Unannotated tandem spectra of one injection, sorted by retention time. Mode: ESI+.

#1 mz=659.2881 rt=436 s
x=138.056 y=448
x=144.078 y=322
x=204.090 y=322
x=274.092 y=895
x=324.155 y=322
x=331.221 y=887
x=333.228 y=346
x=339.223 y=1548
x=340.224 y=424
x=357.231 y=825
x=399.773 y=1225
x=400.779 y=456
x=408.775 y=1964
x=409.283 y=542
x=478.330 y=1359
x=504.348 y=809
x=657.242 y=534
x=659.287 y=9999

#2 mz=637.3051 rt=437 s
x=147.120 y=951
x=295.193 y=1398
x=313.154 y=757
x=313.207 y=1534
x=314.212 y=1534
x=331.216 y=6249
x=332.221 y=3418
x=337.019 y=2485
x=340.246 y=777
x=393.086 y=3496
x=525.180 y=3049
x=551.432 y=2427
x=552.428 y=1223
x=570.459 y=854
x=581.248 y=9999
x=582.244 y=2563
x=583.248 y=1262
x=637.312 y=6386

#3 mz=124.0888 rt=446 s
x=96.044 y=2521
x=115.958 y=2689
x=124.090 y=9999

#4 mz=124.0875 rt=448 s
x=123.015 y=595
x=123.056 y=9999
x=124.028 y=485
x=124.060 y=1520
x=124.087 y=3215

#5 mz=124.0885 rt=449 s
x=82.025 y=3104
x=88.025 y=4714
x=100.008 y=3795
x=106.027 y=3795
x=124.088 y=9999

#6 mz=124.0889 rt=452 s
x=80.050 y=2289
x=115.967 y=1603
x=124.088 y=9999

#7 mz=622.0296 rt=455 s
x=114.054 y=511
x=117.099 y=547
x=173.122 y=511
x=195.129 y=511
x=204.155 y=582
x=246.923 y=759
x=269.910 y=529
x=290.934 y=600
x=338.929 y=529
x=362.279 y=511
x=373.977 y=547
x=478.278 y=670
x=483.873 y=529
x=494.303 y=564
x=540.008 y=617
x=558.032 y=864
x=619.345 y=811
x=622.029 y=9999

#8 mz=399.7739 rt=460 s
x=81.072 y=1339
x=175.161 y=1575
x=176.866 y=1299
x=179.176 y=984
x=181.030 y=1142
x=184.073 y=906
x=213.164 y=1063
x=243.147 y=984
x=311.138 y=1260
x=313.206 y=2047
x=314.214 y=984
x=331.215 y=2717
x=339.223 y=9999
x=340.235 y=1102
x=357.234 y=3347
x=375.243 y=984
x=375.269 y=1102
x=383.337 y=1181

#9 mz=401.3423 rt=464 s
x=95.016 y=1422
x=147.120 y=1422
x=177.137 y=1422
x=184.045 y=1422
x=229.275 y=1511
x=272.162 y=1689
x=294.890 y=1511
x=331.217 y=3999
x=333.164 y=1466
x=339.222 y=9774
x=340.220 y=1422
x=357.232 y=3645
x=383.285 y=1555
x=383.333 y=2267
x=384.335 y=3466
x=399.311 y=3066
x=399.778 y=2844
x=401.344 y=9999

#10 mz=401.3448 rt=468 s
x=86.095 y=1290
x=109.101 y=9999
x=127.111 y=2218
x=175.114 y=1371
x=180.084 y=1451
x=181.033 y=1936
x=204.064 y=1411
x=207.221 y=1371
x=295.191 y=1492
x=313.194 y=1854
x=315.280 y=1612
x=331.216 y=2944
x=339.224 y=6450
x=357.230 y=9516
x=383.332 y=2741
x=384.365 y=1653
x=399.232 y=1492
x=401.341 y=9193

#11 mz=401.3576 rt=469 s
x=109.102 y=9999
x=110.104 y=2524
x=127.112 y=2358
x=128.121 y=1096
x=175.118 y=1428
x=211.138 y=1130
x=322.212 y=1827
x=331.216 y=3156
x=339.223 y=5248
x=340.224 y=1561
x=344.708 y=1163
x=357.237 y=1262
x=358.241 y=1927
x=365.342 y=2192
x=383.329 y=1827
x=384.364 y=1993
x=387.764 y=1063
x=399.324 y=1960

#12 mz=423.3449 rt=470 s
x=145.017 y=965
x=149.140 y=1310
x=179.036 y=931
x=250.096 y=931
x=268.901 y=862
x=303.269 y=862
x=339.139 y=862
x=339.238 y=1069
x=357.172 y=1241
x=358.228 y=862
x=359.245 y=1103
x=380.329 y=1172
x=399.777 y=793
x=400.277 y=828
x=400.772 y=1034
x=413.279 y=1103
x=413.358 y=1723
x=423.348 y=9999

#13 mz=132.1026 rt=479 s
x=86.095 y=5156
x=88.005 y=3801
x=97.011 y=2578
x=98.007 y=769
x=106.013 y=995
x=107.015 y=1041
x=110.014 y=679
x=112.017 y=724
x=115.024 y=1177
x=115.963 y=1991
x=119.009 y=1402
x=120.005 y=1177
x=120.030 y=1312
x=122.966 y=950
x=132.105 y=9999

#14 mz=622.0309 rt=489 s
x=119.082 y=463
x=154.054 y=518
x=167.040 y=537
x=212.976 y=482
x=267.943 y=722
x=291.926 y=482
x=313.205 y=611
x=329.342 y=518
x=353.955 y=500
x=394.985 y=648
x=455.988 y=704
x=498.421 y=666
x=540.009 y=704
x=558.023 y=926
x=558.725 y=500
x=619.391 y=1333
x=619.450 y=944
x=622.028 y=9999

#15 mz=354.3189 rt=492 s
x=77.004 y=833
x=89.038 y=776
x=113.078 y=804
x=117.000 y=776
x=117.075 y=1609
x=125.132 y=862
x=145.102 y=948
x=147.084 y=1120
x=185.081 y=776
x=273.225 y=747
x=276.985 y=747
x=309.155 y=804
x=311.330 y=833
x=313.293 y=2585
x=331.306 y=9999
x=332.308 y=1897
x=349.335 y=862
x=354.320 y=4426

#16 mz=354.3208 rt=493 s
x=77.005 y=1507
x=95.018 y=1507
x=101.043 y=1709
x=117.068 y=1507
x=118.029 y=1306
x=123.116 y=1256
x=135.111 y=1507
x=145.104 y=1356
x=154.104 y=1356
x=169.023 y=1356
x=291.306 y=2010
x=294.896 y=1658
x=298.684 y=1557
x=329.190 y=1156
x=331.303 y=5678
x=332.313 y=3215
x=349.319 y=1859
x=354.321 y=9999

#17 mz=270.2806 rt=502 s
x=88.076 y=6969
x=97.102 y=9398
x=99.097 y=4849
x=115.964 y=6969
x=130.998 y=7579
x=135.007 y=9999
x=187.974 y=5759
x=194.908 y=6059
x=200.149 y=6059
x=230.249 y=3940
x=238.932 y=6364
x=252.260 y=5454
x=254.078 y=5154

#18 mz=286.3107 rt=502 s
x=83.085 y=1178
x=115.080 y=1178
x=133.973 y=875
x=142.982 y=1064
x=210.885 y=837
x=229.909 y=798
x=237.221 y=1103
x=243.883 y=837
x=243.924 y=1027
x=251.907 y=837
x=253.173 y=1406
x=257.900 y=723
x=261.902 y=1673
x=266.154 y=1330
x=279.910 y=2585
x=282.906 y=989
x=284.336 y=760
x=286.313 y=9999

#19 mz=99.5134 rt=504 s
x=88.005 y=4260
x=97.012 y=3130
x=99.515 y=9999

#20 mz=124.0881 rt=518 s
x=102.942 y=2949
x=115.964 y=5899
x=124.088 y=9999

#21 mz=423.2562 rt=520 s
x=142.998 y=2217
x=174.996 y=3916
x=181.052 y=1745
x=185.013 y=2311
x=186.012 y=2595
x=189.008 y=2546
x=190.999 y=1981
x=219.030 y=1981
x=273.097 y=1933
x=359.211 y=5800
x=377.225 y=5756
x=378.228 y=1745
x=379.225 y=2123
x=395.229 y=9999
x=397.224 y=1839
x=400.198 y=1839
x=400.233 y=2170
x=421.241 y=2029

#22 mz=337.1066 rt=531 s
x=135.967 y=1157
x=153.931 y=952
x=188.011 y=1055
x=254.291 y=748
x=256.979 y=680
x=259.091 y=748
x=291.186 y=680
x=296.138 y=544
x=297.352 y=646
x=297.913 y=476
x=298.315 y=1666
x=309.893 y=714
x=310.852 y=510
x=337.109 y=9999

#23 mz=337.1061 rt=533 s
x=123.117 y=823
x=161.008 y=902
x=249.041 y=706
x=254.841 y=980
x=260.853 y=1098
x=277.139 y=863
x=278.216 y=666
x=279.231 y=1255
x=291.247 y=549
x=292.827 y=1137
x=337.104 y=9999

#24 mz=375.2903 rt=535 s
x=184.056 y=795
x=197.128 y=981
x=222.925 y=1776
x=227.020 y=1215
x=234.933 y=841
x=242.856 y=654
x=286.852 y=795
x=296.842 y=1355
x=311.881 y=841
x=334.842 y=1121
x=355.976 y=1401
x=373.317 y=1915
x=375.289 y=9999

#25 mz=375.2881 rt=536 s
x=81.071 y=680
x=154.055 y=532
x=179.013 y=592
x=241.915 y=887
x=242.932 y=414
x=260.992 y=621
x=282.262 y=473
x=284.895 y=1153
x=313.125 y=710
x=332.257 y=355
x=334.364 y=562
x=345.811 y=621
x=358.392 y=887
x=359.726 y=621
x=373.274 y=355
x=375.286 y=9999

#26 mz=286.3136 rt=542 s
x=83.085 y=788
x=115.965 y=1720
x=118.967 y=1039
x=133.980 y=1971
x=203.892 y=860
x=210.887 y=860
x=215.897 y=932
x=220.903 y=932
x=228.899 y=1971
x=233.905 y=2007
x=242.188 y=932
x=251.906 y=1470
x=258.834 y=825
x=261.905 y=752
x=263.895 y=1899
x=279.913 y=825
x=284.296 y=1505
x=286.310 y=9999

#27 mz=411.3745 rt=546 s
x=95.084 y=2751
x=107.088 y=1463
x=109.101 y=9999
x=110.101 y=1394
x=127.110 y=3901
x=135.116 y=2439
x=185.888 y=1324
x=188.158 y=1289
x=238.922 y=1185
x=255.222 y=1603
x=271.252 y=1219
x=311.278 y=1811
x=312.290 y=1708
x=327.269 y=1638
x=353.317 y=1394
x=364.907 y=1255
x=393.357 y=5644
x=394.356 y=1463

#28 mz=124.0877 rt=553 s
x=112.946 y=464
x=124.088 y=9999

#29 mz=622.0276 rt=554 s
x=117.089 y=781
x=119.048 y=454
x=182.973 y=483
x=202.970 y=525
x=203.996 y=426
x=206.146 y=483
x=269.937 y=440
x=277.139 y=511
x=328.062 y=554
x=353.951 y=668
x=373.968 y=440
x=395.326 y=724
x=540.008 y=1590
x=558.039 y=440
x=619.253 y=469
x=619.365 y=2301
x=620.385 y=1037
x=622.028 y=9999

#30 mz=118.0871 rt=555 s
x=94.944 y=690
x=118.087 y=9999

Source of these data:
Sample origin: Mus musculus
Mass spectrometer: Bruker impact HD (Q-TOF)
Preparation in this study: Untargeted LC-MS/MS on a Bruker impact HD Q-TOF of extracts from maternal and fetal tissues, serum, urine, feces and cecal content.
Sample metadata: time: embryonic day 17.5; material: fetal brain
Data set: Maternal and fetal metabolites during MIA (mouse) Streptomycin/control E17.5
